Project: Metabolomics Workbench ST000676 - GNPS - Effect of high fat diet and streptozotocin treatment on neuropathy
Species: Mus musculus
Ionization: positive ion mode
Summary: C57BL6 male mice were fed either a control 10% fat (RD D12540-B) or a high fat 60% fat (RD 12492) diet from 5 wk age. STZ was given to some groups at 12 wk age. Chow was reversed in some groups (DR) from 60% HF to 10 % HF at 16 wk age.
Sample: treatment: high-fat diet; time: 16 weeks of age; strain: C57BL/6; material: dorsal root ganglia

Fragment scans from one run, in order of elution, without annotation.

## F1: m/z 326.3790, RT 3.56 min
(57.073 1.7); (58.069 2.5); (88.112 4.5); (144.142 1.1); (149.019 1.2); (155.022 1.5); (158.154 2.7); (229.102 1.4); (240.266 1.5); (242.291 1.1); (268.299 23.4); (284.300 2.7); (285.164 8.6); (285.297 4.6); (309.204 3.1); (309.226 5.8); (310.312 2.9); (326.377 100.0).

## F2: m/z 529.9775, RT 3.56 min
(58.067 1.6); (140.145 5.0); (256.261 7.5); (473.916 5.7); (473.935 4.0); (529.980 100.0).

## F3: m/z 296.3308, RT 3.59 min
(121.029 2.4); (149.023 83.6); (205.086 12.3); (279.161 13.9); (296.331 100.0).

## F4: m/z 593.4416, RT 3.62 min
(89.063 3.1); (133.087 9.6); (177.111 4.4); (205.082 3.6); (221.140 5.0); (279.151 4.2); (279.162 2.8); (284.295 21.6); (296.331 88.1); (296.928 2.3); (298.305 7.7); (310.316 4.2); (341.341 1.9); (584.914 13.7); (593.443 100.0).

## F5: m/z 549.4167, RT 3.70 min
(89.062 2.5); (133.087 5.2); (177.113 3.4); (204.981 1.9); (221.134 1.8); (243.153 1.2); (270.283 1.4); (270.317 8.8); (271.318 9.8); (317.106 6.4); (341.347 1.5); (377.128 1.8); (406.248 1.8); (414.772 1.3); (489.252 19.9); (532.384 1.8); (540.900 27.4); (549.415 100.0).

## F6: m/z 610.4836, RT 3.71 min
(221.086 3.0); (266.999 4.6); (284.297 4.1); (298.313 16.3); (298.346 34.6); (301.143 12.2); (311.292 50.8); (312.325 15.1); (312.349 3.9); (313.148 3.6); (313.316 2.1); (313.328 8.6); (313.365 2.9); (355.065 9.1); (355.088 2.3); (413.263 3.7); (593.459 20.6); (610.486 100.0).

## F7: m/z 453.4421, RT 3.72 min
(59.064 21.6); (60.084 1.4); (67.060 2.5); (88.112 2.5); (128.067 1.5); (175.122 2.3); (333.018 2.4); (366.347 4.2); (371.160 2.6); (393.113 2.6); (393.190 1.8); (413.267 9.0); (421.316 1.8); (435.147 2.8); (435.423 2.5); (436.379 3.1); (436.424 1.8); (453.439 100.0).

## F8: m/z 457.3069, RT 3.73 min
(289.098 11.7); (345.160 27.9); (401.223 100.0).

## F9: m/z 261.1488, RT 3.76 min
(98.970 92.5); (135.081 86.5); (140.999 22.1); (158.995 58.6); (159.033 35.2); (160.000 100.0); (160.040 35.3); (201.023 52.7); (220.058 41.4); (220.082 55.2); (242.975 14.5); (261.148 75.2).

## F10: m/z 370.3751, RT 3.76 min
(58.066 3.7); (59.063 60.6); (69.070 3.1); (71.086 10.3); (97.105 7.2); (254.285 9.8); (268.297 8.0); (312.326 36.8); (312.349 9.7); (325.329 48.1); (329.203 8.9); (352.354 36.4); (352.388 100.0); (352.414 4.6); (353.245 11.5); (353.306 6.9); (353.342 66.4); (353.362 21.9).

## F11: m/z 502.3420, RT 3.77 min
(88.118 7.9); (111.099 9.6); (229.145 6.4); (229.157 2.1); (289.094 7.2); (291.237 12.0); (313.288 3.7); (359.205 4.0); (390.338 11.1); (401.223 45.9); (401.248 8.4); (457.294 100.0); (467.370 28.8); (485.340 29.3); (485.369 4.6); (502.339 31.4).

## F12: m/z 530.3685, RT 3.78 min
(58.072 9.0); (59.068 6.8); (74.099 15.3); (140.143 14.0); (473.925 100.0); (474.392 6.5); (474.420 9.7); (489.251 19.7).

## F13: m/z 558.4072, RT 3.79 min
(102.129 28.6); (523.435 2.4); (523.463 4.7); (558.413 100.0).

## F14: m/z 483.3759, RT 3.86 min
(88.118 6.6); (89.060 2.8); (133.088 2.3); (177.114 6.7); (340.210 7.1); (351.169 5.6); (353.220 7.5); (423.278 6.2); (466.341 6.5); (466.405 2.2); (474.870 31.6); (483.374 100.0).

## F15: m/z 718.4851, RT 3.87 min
(135.080 10.4); (136.085 5.2); (149.097 8.9); (163.149 2.7); (191.142 97.6); (192.147 43.7); (326.211 2.3); (328.357 35.6); (410.178 5.5); (411.169 8.7); (533.236 2.4); (533.252 7.3); (589.309 16.0); (603.520 2.5); (603.536 5.9); (645.361 19.8); (645.386 17.9); (701.430 100.0).

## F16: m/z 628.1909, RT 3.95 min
(207.031 6.9); (223.064 24.2); (241.077 2.3); (266.999 16.0); (281.052 15.7); (284.331 11.1); (297.079 5.2); (341.015 19.4); (355.070 82.1); (371.101 100.0); (389.114 3.0); (429.088 17.4); (445.118 29.3); (453.376 2.6); (593.157 13.0); (611.176 6.0); (611.458 2.4); (628.194 89.2).

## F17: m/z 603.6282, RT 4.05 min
(284.331 100.0); (285.334 3.0); (603.629 48.3).

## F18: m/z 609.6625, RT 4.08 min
(284.332 100.0); (285.334 4.1); (326.343 32.2); (609.665 32.9).

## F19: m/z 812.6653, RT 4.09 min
(184.072 1.2); (207.997 2.6); (284.332 54.0); (529.338 1.7); (627.537 7.5); (812.665 100.0).

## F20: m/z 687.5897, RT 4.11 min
(149.023 11.3); (150.027 2.9); (167.034 2.1); (205.083 2.2); (279.159 9.3); (280.163 4.5); (284.331 100.0); (285.334 2.2); (391.286 14.3); (392.286 22.4); (687.589 66.1).

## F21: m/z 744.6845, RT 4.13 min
(284.328 2.6); (354.332 2.7); (354.408 100.0); (744.683 24.4).

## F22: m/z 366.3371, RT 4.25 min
(88.114 100.0); (279.095 2.8); (348.326 7.6); (366.338 26.4).

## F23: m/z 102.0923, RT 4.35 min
(58.068 3.5); (60.048 100.0); (60.085 29.5); (102.092 32.6).

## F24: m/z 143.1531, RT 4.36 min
(59.065 9.2); (60.049 2.4); (60.056 0.6); (84.083 8.9); (101.109 11.5); (102.092 7.8); (125.111 2.1); (143.154 100.0).

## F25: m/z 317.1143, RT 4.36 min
(98.979 0.7); (191.169 2.8); (256.965 17.2); (257.006 1.1); (257.258 1.1); (258.252 1.1); (282.256 8.0); (300.295 9.5); (317.118 100.0).

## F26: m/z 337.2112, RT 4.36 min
(59.063 100.0); (279.088 2.4); (337.214 53.0).

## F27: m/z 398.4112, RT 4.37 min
(59.061 38.8); (88.115 21.2); (100.080 3.0); (270.282 14.9); (285.329 15.3); (340.349 100.0); (357.205 11.4); (380.385 35.2); (380.417 5.9); (381.322 29.4); (381.355 11.8); (381.364 23.5); (381.378 29.4).

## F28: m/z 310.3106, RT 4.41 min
(55.058 2.4); (57.077 1.9); (58.077 2.8); (69.073 1.8); (88.110 1.7); (95.090 2.2); (100.079 4.9); (149.020 7.2); (205.089 1.6); (219.175 1.6); (250.175 1.7); (265.186 6.6); (268.139 3.6); (280.298 2.5); (282.315 3.3); (293.173 23.3); (293.207 10.3); (310.312 100.0).

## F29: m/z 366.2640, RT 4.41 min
(88.114 100.0); (110.061 2.4); (279.095 2.8); (296.332 2.0); (338.342 2.8); (348.324 10.8); (366.264 33.3).

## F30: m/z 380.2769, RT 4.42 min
(60.082 4.0); (102.129 100.0); (149.020 4.4); (195.129 2.2); (251.046 5.4); (279.157 4.8); (380.282 33.8).

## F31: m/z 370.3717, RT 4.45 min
(59.062 15.3); (128.071 7.0); (173.131 8.1); (254.283 21.0); (282.315 70.0); (296.298 8.0); (299.318 10.7); (310.299 31.5); (312.321 37.9); (312.340 13.7); (314.344 13.7); (317.319 13.8); (328.320 40.1); (335.337 11.3); (352.307 13.1); (352.355 100.0); (352.383 62.7); (353.339 45.1).

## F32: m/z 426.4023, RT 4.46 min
(59.063 20.8); (88.115 100.0); (89.114 16.0); (89.123 16.0); (270.324 22.3); (338.346 28.1); (349.330 19.0); (353.347 76.5); (360.340 25.8); (366.328 76.9); (367.339 19.5); (385.200 20.0); (391.351 23.5); (391.390 26.8); (408.417 61.7); (409.366 37.7); (409.393 51.5); (409.414 34.3).

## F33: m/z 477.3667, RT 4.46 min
(59.062 14.5); (133.093 4.5); (358.202 1.8); (376.287 40.9); (436.307 39.4); (436.324 10.1); (477.363 100.0).

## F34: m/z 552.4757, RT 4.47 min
(270.317 5.3); (271.323 2.7); (283.167 2.7); (341.342 3.0); (476.217 1.8); (476.234 5.3); (535.457 40.3); (552.478 100.0).

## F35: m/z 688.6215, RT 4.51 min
(149.022 2.5); (270.315 15.7); (298.346 100.0); (350.340 2.9); (351.344 2.6); (391.280 3.7); (392.286 2.5); (393.288 2.2); (688.621 71.5).

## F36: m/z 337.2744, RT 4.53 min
(59.064 100.0); (263.240 2.7); (279.103 2.7); (302.190 2.9); (319.317 2.9); (320.289 5.5); (321.313 4.4).

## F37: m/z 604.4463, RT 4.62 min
(132.139 32.1); (279.157 3.3); (326.341 100.0); (604.448 57.2).

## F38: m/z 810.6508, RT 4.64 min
(338.376 31.6); (361.189 15.3); (372.261 2.9); (417.252 28.5); (473.316 100.0); (793.537 2.1); (810.650 84.1).

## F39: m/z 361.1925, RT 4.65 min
(91.054 1.5); (97.067 1.2); (105.036 1.0); (155.026 1.9); (163.073 4.0); (205.197 1.8); (249.069 39.3); (301.140 7.9); (301.155 1.3); (302.136 4.8); (305.131 35.3); (320.291 6.5); (343.173 1.7); (344.314 3.4); (344.331 1.1); (361.193 100.0).

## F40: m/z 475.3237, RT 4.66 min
(249.061 3.0); (250.069 7.9); (251.073 3.0); (305.139 3.7); (306.133 9.9); (307.136 10.8); (361.194 5.1); (362.197 21.2); (362.226 1.2); (363.198 46.0); (415.276 1.2); (418.260 10.3); (419.261 40.2); (440.361 1.1); (440.386 1.7); (475.321 100.0).

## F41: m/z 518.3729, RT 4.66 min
(159.068 2.4); (249.065 3.2); (305.127 8.8); (305.141 4.4); (361.190 44.9); (381.311 4.7); (417.255 33.9); (473.317 75.0); (473.884 1.6); (501.325 6.4); (518.376 100.0).

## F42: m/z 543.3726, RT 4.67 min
(71.064 11.9); (101.116 1.9); (525.363 8.8); (543.370 100.0).

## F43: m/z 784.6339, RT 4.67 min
(361.189 17.0); (417.251 26.0); (473.317 100.0); (784.632 70.3).

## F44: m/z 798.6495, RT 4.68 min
(149.024 17.9); (167.036 7.2); (184.073 8.2); (261.139 3.4); (279.156 12.4); (309.264 5.9); (325.374 6.8); (326.281 9.0); (326.341 44.2); (326.377 30.4); (391.281 69.3); (408.317 5.9); (417.241 3.3); (417.256 6.0); (473.315 23.6); (639.483 4.2); (780.528 8.8); (798.646 100.0).

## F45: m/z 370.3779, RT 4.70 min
(59.064 52.1); (88.115 1.4); (165.096 1.2); (282.310 3.0); (282.322 4.9); (295.310 1.5); (296.316 3.6); (298.308 2.3); (310.347 4.7); (312.327 19.5); (335.330 6.0); (352.351 4.5); (352.401 5.9); (353.339 9.0); (370.381 100.0).

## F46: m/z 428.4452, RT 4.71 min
(88.113 0.7); (98.102 1.1); (109.099 0.9); (127.117 0.7); (151.077 0.9); (282.306 0.7); (284.327 1.4); (294.309 1.6); (296.331 1.9); (322.342 1.1); (336.366 10.5); (352.367 0.7); (392.423 5.4); (410.436 31.4); (411.279 0.9); (411.341 1.5); (411.388 1.5); (428.443 100.0).

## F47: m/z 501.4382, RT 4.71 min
(59.061 12.7); (111.087 3.6); (441.307 12.5); (484.243 1.9); (501.441 100.0).

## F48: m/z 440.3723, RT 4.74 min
(85.067 0.9); (88.111 1.2); (114.093 0.9); (249.244 0.9); (268.297 1.1); (310.304 3.2); (352.353 4.2); (352.379 1.3); (353.362 14.4); (356.313 1.7); (359.347 1.1); (405.374 3.5); (422.378 0.9); (422.449 1.7); (423.335 2.2); (423.391 2.3); (423.449 1.2); (440.372 100.0).

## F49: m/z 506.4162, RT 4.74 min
(88.113 60.1); (157.127 2.0); (265.055 16.8); (321.116 4.4); (321.130 3.8); (377.172 13.5); (377.191 25.2); (433.259 35.8); (489.314 100.0); (489.346 7.0); (489.394 3.6); (489.417 2.4); (506.423 91.9).

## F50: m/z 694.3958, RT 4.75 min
(74.096 4.9); (301.125 1.2); (414.269 3.4); (426.218 2.0); (579.537 56.9); (694.402 100.0).

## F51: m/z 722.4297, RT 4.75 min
(101.111 1.1); (102.130 11.7); (335.175 0.7); (444.374 0.9); (509.192 1.4); (607.533 1.0); (621.291 3.9); (621.321 3.6); (664.393 1.4); (705.476 0.7); (722.431 100.0).

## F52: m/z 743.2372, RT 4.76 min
(59.065 68.5); (270.315 100.0).

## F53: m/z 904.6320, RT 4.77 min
(284.333 72.8); (335.174 2.0); (513.271 1.8); (621.312 14.7); (621.338 5.9); (873.752 1.6); (904.636 100.0).

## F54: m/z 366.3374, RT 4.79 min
(88.113 100.0); (279.095 2.9); (284.291 3.4); (348.327 4.2); (366.336 12.5).

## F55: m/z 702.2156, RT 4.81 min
(116.047 2.4); (207.030 6.0); (223.062 4.8); (267.002 6.8); (281.051 13.2); (284.334 5.0); (297.083 8.1); (315.096 2.8); (341.009 6.8); (341.019 13.2); (355.070 43.8); (371.100 50.2); (429.084 31.9); (445.096 2.3); (445.121 30.4); (519.137 7.8); (667.174 23.2); (702.208 100.0).

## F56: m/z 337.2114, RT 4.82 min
(57.072 4.9); (59.063 100.0); (67.058 3.6); (69.071 4.4); (71.086 3.9); (81.070 8.5); (85.103 5.1); (95.088 9.7); (97.101 4.1); (109.103 5.5); (123.117 4.1); (137.133 3.9); (249.259 3.6); (267.267 9.2); (279.094 3.8); (319.332 12.0); (337.215 75.1).

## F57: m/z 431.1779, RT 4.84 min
(59.062 0.6); (81.076 0.6); (85.065 1.6); (296.300 2.2); (354.356 1.2); (355.340 3.4); (399.106 0.6); (401.136 1.2); (414.299 0.9); (414.359 1.6); (415.146 4.5); (415.177 0.6); (431.180 100.0).

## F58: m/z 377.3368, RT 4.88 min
(98.972 1.1); (163.156 1.9); (217.055 11.2); (238.867 1.7); (256.963 31.2); (261.044 4.2); (295.183 1.9); (342.287 1.4); (342.309 3.5); (377.340 100.0).

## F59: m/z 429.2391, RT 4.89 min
(59.061 2.3); (59.073 0.9); (88.116 3.2); (132.134 3.1); (165.090 2.0); (383.325 2.2); (383.362 3.0); (393.430 2.3); (429.239 100.0).

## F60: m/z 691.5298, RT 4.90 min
(300.327 7.9); (301.141 25.8); (301.333 5.8); (413.266 100.0); (691.529 5.4).

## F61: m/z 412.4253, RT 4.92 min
(59.063 56.2); (88.113 5.8); (282.316 5.7); (284.292 29.4); (296.334 6.8); (300.322 6.8); (301.145 8.5); (323.315 6.1); (324.325 16.0); (338.377 94.6); (354.373 100.0); (359.356 6.4); (377.339 6.6); (380.351 6.3); (394.398 10.0); (394.436 22.3); (395.225 8.1); (395.387 73.5).

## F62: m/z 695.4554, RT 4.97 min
(71.063 5.1); (300.328 11.9); (580.535 100.0); (678.531 17.0); (695.456 91.2).

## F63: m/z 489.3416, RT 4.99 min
(264.080 7.4); (317.098 1.5); (317.113 2.2); (319.142 10.8); (320.142 8.8); (321.163 2.6); (375.211 4.0); (376.209 14.7); (377.135 1.6); (377.183 6.5); (377.213 28.5); (432.263 0.9); (432.285 6.1); (433.278 35.5); (489.341 100.0).

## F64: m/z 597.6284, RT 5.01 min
(111.092 9.3); (298.308 100.0); (300.324 48.5); (488.378 5.4); (515.341 2.1); (580.450 2.2); (597.623 32.6).

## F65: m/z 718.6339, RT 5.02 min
(184.074 40.2); (185.078 8.7); (300.325 100.0); (419.312 2.6); (577.524 3.1); (603.510 4.0); (603.534 12.4).

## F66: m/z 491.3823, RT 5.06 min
(59.064 18.1); (59.077 2.7); (100.115 3.8); (101.072 1.8); (101.109 9.1); (169.090 1.3); (216.047 1.5); (305.141 1.7); (306.125 1.3); (361.191 2.4); (362.184 2.4); (362.207 3.9); (418.238 2.0); (418.257 8.7); (474.320 19.0); (491.381 100.0).

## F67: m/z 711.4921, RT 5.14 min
(59.064 4.0); (356.389 3.9); (365.959 2.0); (711.490 100.0).

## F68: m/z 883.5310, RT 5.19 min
(313.273 3.6); (537.265 1.9); (623.502 83.4); (698.521 12.0); (883.523 100.0).

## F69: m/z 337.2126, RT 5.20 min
(59.063 100.0); (109.106 3.2); (279.101 4.5); (337.210 57.6).

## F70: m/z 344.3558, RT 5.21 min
(88.117 4.0); (98.986 9.0); (133.083 5.3); (152.058 2.7); (153.074 3.0); (174.993 6.0); (179.988 2.2); (215.023 13.5); (228.090 2.2); (233.030 4.4); (250.995 2.6); (251.012 4.7); (303.145 14.1); (327.010 13.8); (327.078 100.0); (327.201 10.2); (327.214 2.3); (344.351 34.9).

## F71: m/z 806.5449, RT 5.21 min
(184.070 9.0); (262.251 7.7); (416.261 5.3); (416.351 2.8); (528.518 4.7); (546.512 9.5); (546.532 9.2); (564.536 4.1); (603.546 3.4); (665.518 4.4); (708.582 46.7); (708.616 2.7); (724.547 7.4); (726.534 9.7); (726.582 13.9); (726.626 2.8); (772.483 2.9); (806.552 100.0).

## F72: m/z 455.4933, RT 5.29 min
(88.113 25.3); (118.084 3.2); (284.293 5.6); (368.388 100.0); (395.387 2.1); (413.281 2.2); (414.267 47.7); (414.307 3.3); (437.460 2.8); (455.494 43.0).

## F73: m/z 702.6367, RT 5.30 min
(184.073 17.6); (185.076 3.1); (312.362 100.0); (702.630 19.2).

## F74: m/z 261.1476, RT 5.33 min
(98.977 100.0); (99.983 33.9); (140.000 26.7); (141.011 13.4); (159.002 49.9); (159.969 7.1); (201.020 16.0); (261.146 18.3).
